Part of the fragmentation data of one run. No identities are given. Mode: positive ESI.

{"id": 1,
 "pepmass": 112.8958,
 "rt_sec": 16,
 "peak_list": [[112.894, 100], [95.062, 44], [83.060, 10]]}

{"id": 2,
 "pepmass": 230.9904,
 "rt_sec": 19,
 "peak_list": [[230.990, 100], [229.153, 20], [199.023, 7], [189.021, 5], [188.076, 6], [185.095, 6], [173.094, 5], [171.034, 14], [171.006, 10], [167.078, 7], [158.116, 31], [154.137, 10], [149.109, 5], [147.113, 5], [144.134, 6], [139.093, 5], [132.067, 11], [129.102, 5], [128.073, 5], [126.090, 12], [118.079, 9], [116.070, 5]]}

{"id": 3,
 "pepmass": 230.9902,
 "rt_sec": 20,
 "peak_list": [[230.994, 100], [229.157, 10], [229.100, 10], [215.105, 9], [213.161, 9], [187.144, 10], [171.022, 17], [170.098, 11], [170.041, 12], [158.111, 10], [157.974, 12], [145.998, 9], [144.081, 10], [143.088, 18], [142.084, 10], [130.049, 12], [126.090, 24], [118.083, 11], [116.069, 17], [111.043, 10], [98.972, 9], [82.028, 10]]}

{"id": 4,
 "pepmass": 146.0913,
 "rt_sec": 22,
 "peak_list": [[146.091, 100], [144.104, 4], [136.952, 5], [136.833, 6], [135.009, 8], [134.051, 9], [129.065, 8], [129.019, 11], [128.110, 6], [128.075, 10], [128.056, 6], [128.034, 7], [127.039, 5], [118.999, 6], [116.995, 9], [104.071, 10], [99.987, 6], [87.041, 8], [86.060, 12], [84.953, 7]]}

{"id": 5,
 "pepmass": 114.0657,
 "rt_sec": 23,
 "peak_list": [[114.067, 100], [95.050, 10]]}

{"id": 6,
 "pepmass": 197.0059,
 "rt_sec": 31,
 "peak_list": [[197.006, 100], [174.986, 8], [170.933, 7], [169.021, 13], [163.083, 9], [151.061, 11], [151.030, 11], [150.008, 13], [140.069, 8], [138.056, 10], [93.964, 7], [80.946, 10]]}

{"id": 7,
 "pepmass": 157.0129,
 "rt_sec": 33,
 "peak_list": [[157.015, 51], [154.058, 8], [140.105, 9], [140.068, 7], [140.006, 17], [139.006, 100], [131.054, 7], [116.069, 10], [112.075, 10], [111.004, 68]]}

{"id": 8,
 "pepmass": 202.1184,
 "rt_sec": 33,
 "peak_list": [[202.120, 100], [193.033, 6], [193.002, 11], [178.970, 8], [170.988, 8], [157.989, 6], [157.058, 4], [149.962, 5], [146.022, 7], [141.073, 6], [141.054, 9], [140.110, 4], [132.965, 5], [115.087, 6], [114.989, 8], [112.040, 4]]}

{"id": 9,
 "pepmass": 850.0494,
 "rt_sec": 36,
 "peak_list": [[850.058, 25], [809.996, 4], [809.004, 29], [808.003, 100], [807.930, 13], [676.968, 4], [675.989, 11], [675.874, 5], [655.969, 6], [584.973, 4], [565.995, 4], [563.976, 7], [561.722, 4], [411.947, 6], [317.928, 4], [266.983, 5], [246.922, 4], [211.947, 4], [201.958, 5], [181.009, 4], [155.964, 5], [137.894, 4]]}

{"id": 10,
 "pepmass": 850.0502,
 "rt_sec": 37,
 "peak_list": [[850.053, 52], [810.037, 7], [809.071, 4], [809.009, 23], [807.997, 100], [807.738, 5], [677.055, 4], [675.985, 11], [575.971, 4], [563.968, 6], [558.936, 5], [543.959, 6], [501.921, 5], [481.958, 5], [460.992, 4], [431.950, 8], [424.896, 4], [361.942, 8], [333.989, 4], [319.927, 5], [248.918, 7], [154.052, 5]]}

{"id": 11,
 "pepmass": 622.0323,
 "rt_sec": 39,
 "peak_list": [[622.029, 100], [540.984, 6], [540.010, 12], [534.814, 5], [496.948, 6], [478.985, 5], [472.999, 5], [441.932, 6], [393.981, 11], [393.948, 5], [373.969, 5], [353.954, 5], [352.953, 5], [322.869, 5], [291.942, 9], [267.068, 5], [265.944, 5], [262.933, 6], [253.854, 5], [250.911, 6], [246.918, 9], [221.006, 7]]}

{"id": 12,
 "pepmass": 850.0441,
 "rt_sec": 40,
 "peak_list": [[850.048, 46], [809.002, 12], [808.005, 100], [807.908, 9], [675.980, 26], [553.937, 7], [543.965, 9], [502.806, 5], [479.989, 7], [462.005, 9], [451.980, 7], [434.982, 7], [401.017, 6], [391.410, 8], [364.963, 6], [314.860, 6], [288.930, 5], [254.969, 7], [246.920, 7], [245.939, 6], [175.988, 8], [167.022, 5]]}

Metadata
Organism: Mus musculus
Acquired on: Bruker impact HD (Q-TOF)
Study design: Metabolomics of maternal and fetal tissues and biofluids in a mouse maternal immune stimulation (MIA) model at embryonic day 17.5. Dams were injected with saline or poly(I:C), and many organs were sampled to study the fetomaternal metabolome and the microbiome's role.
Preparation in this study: Tissue and biofluid extracts analysed by LC-MS/MS on a Bruker impact HD Q-TOF.
This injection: material: urine; time: embryonic day 17.5; treatment: poly(I:C) (maternal immune stimulation)
Dataset: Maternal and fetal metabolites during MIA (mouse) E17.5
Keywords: Microbiome, pregnancy, fetomaternal
